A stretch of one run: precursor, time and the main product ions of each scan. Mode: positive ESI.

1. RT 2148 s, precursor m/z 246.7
- dominant (> 60 %): 201.1
- major (25–60 %): 215.0
- minor (5–25 %): 157.0, 204.9, 214.0, 217.3, 219.0, 225.9, 228.1, 229.0, 232.9
- trace (≤ 5 %): 175.1, 187.1, 189.0, 202.1, 218.4, 230.1, 230.8

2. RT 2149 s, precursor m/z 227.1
- dominant (> 60 %): 194.9
- major (25–60 %): 209.0
- minor (5–25 %): 168.8, 180.9, 205.1, 211.0, 213.0, 218.0
- trace (≤ 5 %): 185.9, 190.9, 197.1, 198.9, 200.1, 208.1, 210.3, 212.4, 215.1, 227.1

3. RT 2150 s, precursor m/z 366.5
- dominant (> 60 %): 307.2, 308.2, 320.0, 321.3, 322.3, 325.2, 333.8, 335.2, 357.0
- major (25–60 %): 309.2, 324.3, 340.7, 344.1, 345.8, 348.2, 349.2, 357.7, 366.2

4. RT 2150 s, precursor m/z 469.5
- dominant (> 60 %): 329.2
- major (25–60 %): 423.4, 451.4, 453.4, 454.6
- minor (5–25 %): 401.0, 422.7, 426.3, 437.2, 439.4, 440.9, 445.7, 447.4, 449.2, 452.6, 459.8, 460.6, 461.6

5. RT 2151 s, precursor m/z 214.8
- dominant (> 60 %): 170.9, 182.9
- major (25–60 %): 168.0, 187.0
- minor (5–25 %): 140.9, 156.8, 169.0, 172.8, 174.0, 181.9, 185.0, 186.2, 193.7, 196.1, 197.0, 198.2, 201.0, 214.9

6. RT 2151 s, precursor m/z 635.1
- dominant (> 60 %): 366.3, 455.4, 575.1, 589.1, 615.1, 624.2
- major (25–60 %): 416.6, 567.2, 598.2, 602.5, 603.3, 604.2, 616.4, 617.2, 618.0, 628.9
- minor (5–25 %): 590.7, 605.2

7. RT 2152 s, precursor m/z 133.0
- dominant (> 60 %): 100.8
- minor (5–25 %): 86.0, 89.0, 115.0, 116.1
- trace (≤ 5 %): 87.0, 118.8

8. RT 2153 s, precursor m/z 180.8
- dominant (> 60 %): 150.9
- major (25–60 %): 122.9, 163.0
- minor (5–25 %): 134.9, 136.1, 137.1, 138.1, 139.0, 147.9, 148.9, 153.0, 159.8, 162.1, 164.1, 166.9, 173.2, 181.1
- trace (≤ 5 %): 171.5

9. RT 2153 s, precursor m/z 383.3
- dominant (> 60 %): 351.2
- major (25–60 %): 323.3, 365.2, 368.8
- minor (5–25 %): 295.2, 310.7, 314.7, 324.3, 325.1, 337.3, 341.5, 347.1, 352.4, 353.0, 362.9, 367.5, 373.8, 374.8

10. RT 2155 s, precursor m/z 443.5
- dominant (> 60 %): 351.1, 411.3, 425.6, 434.5
- major (25–60 %): 358.9, 369.0, 371.3, 375.4, 385.1, 397.3, 408.2, 410.6, 413.5, 423.9, 424.7, 426.4, 427.3, 433.7

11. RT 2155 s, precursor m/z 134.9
- dominant (> 60 %): 116.9
- major (25–60 %): 102.8
- minor (5–25 %): 93.0, 101.9, 106.9, 134.9
- trace (≤ 5 %): 114.5, 115.8, 119.0, 132.6

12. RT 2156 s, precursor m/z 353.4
- dominant (> 60 %): 295.1, 335.4
- major (25–60 %): 265.1, 317.0, 321.0, 323.1, 332.8, 337.4
- minor (5–25 %): 224.9, 225.9, 253.3, 293.0, 309.4, 312.1, 315.1, 330.2, 331.1, 343.9

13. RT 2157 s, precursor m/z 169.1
- dominant (> 60 %): 127.8, 136.9, 138.9
- major (25–60 %): 109.0, 122.9, 151.0
- minor (5–25 %): 92.8, 124.5, 131.0, 141.0, 152.9, 155.0, 158.9, 159.9, 167.3, 169.1
- trace (≤ 5 %): 94.9, 148.2

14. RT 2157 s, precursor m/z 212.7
- dominant (> 60 %): 181.0
- major (25–60 %): 195.0
- minor (5–25 %): 170.9, 180.1, 194.0, 197.2, 198.8
- trace (≤ 5 %): 167.0, 178.9, 181.9, 184.1, 184.9, 203.5

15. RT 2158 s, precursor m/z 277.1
- dominant (> 60 %): 235.1, 244.9
- major (25–60 %): 214.9, 247.0, 259.1
- minor (5–25 %): 205.1, 212.9, 231.0, 232.8, 235.8, 241.3, 246.3, 258.1, 261.0, 262.8, 268.1, 269.5, 276.9

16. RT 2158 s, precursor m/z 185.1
- dominant (> 60 %): 141.0, 143.9, 166.9
- major (25–60 %): 139.1, 153.0
- minor (5–25 %): 114.0, 126.0, 140.3, 156.3, 157.0, 170.5, 175.5
- trace (≤ 5 %): 84.9, 151.3, 161.6, 163.4, 167.9, 185.0

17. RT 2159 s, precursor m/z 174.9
- dominant (> 60 %): 142.9
- major (25–60 %): 128.9, 157.0, 158.0
- minor (5–25 %): 59.9, 98.9, 116.1, 130.0, 133.0, 133.9, 147.1, 161.0
- trace (≤ 5 %): 69.9, 84.8, 111.9, 115.3, 119.0, 154.2

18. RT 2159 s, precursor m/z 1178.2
- dominant (> 60 %): 1091.6, 1110.2, 1114.5, 1157.9, 1159.5, 1161.1, 1163.3, 1168.7
- major (25–60 %): 717.8, 1021.6, 1047.3, 1117.3, 1132.8, 1149.9, 1156.3, 1160.3, 1166.0
- minor (5–25 %): 1167.3

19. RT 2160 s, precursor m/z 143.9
- dominant (> 60 %): 99.8
- major (25–60 %): 84.9
- minor (5–25 %): 110.9, 112.0, 125.8
- trace (≤ 5 %): 56.8, 102.8, 115.9, 117.8, 128.6

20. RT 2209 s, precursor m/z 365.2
- dominant (> 60 %): 185.0, 203.0
- major (25–60 %): 347.1
- minor (5–25 %): 263.1, 265.1, 280.9, 289.3, 297.0, 305.2, 307.3, 309.1, 315.4, 319.2, 321.1, 322.2, 333.1, 335.2, 348.3

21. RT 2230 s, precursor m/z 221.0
- dominant (> 60 %): 72.9, 204.1, 205.1
- major (25–60 %): 206.1
- minor (5–25 %): 150.9, 165.1, 179.0, 193.1, 203.2, 207.0
- trace (≤ 5 %): 81.0, 95.1, 135.2, 137.0, 152.9, 185.1, 202.2, 221.1

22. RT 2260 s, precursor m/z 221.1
- dominant (> 60 %): 72.9, 205.0
- major (25–60 %): 204.3
- minor (5–25 %): 137.0, 161.1, 165.0, 179.2, 206.0, 207.0, 221.1
- trace (≤ 5 %): 107.1, 121.2, 175.0, 193.0, 203.2

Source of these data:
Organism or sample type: Actaea racemosa
Acquired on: LTQ XL
Preparation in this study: Plant material and supplements extracted; some extracts fractionated by water-methanol steps; analysed by LC-MS/MS on an LTQ XL.
Material: commercial supplement
Data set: Analysis of botanicals and botanical supplements by LC-MS/MS-based molecular networking: approaches for annotating plant metabolites and authentication
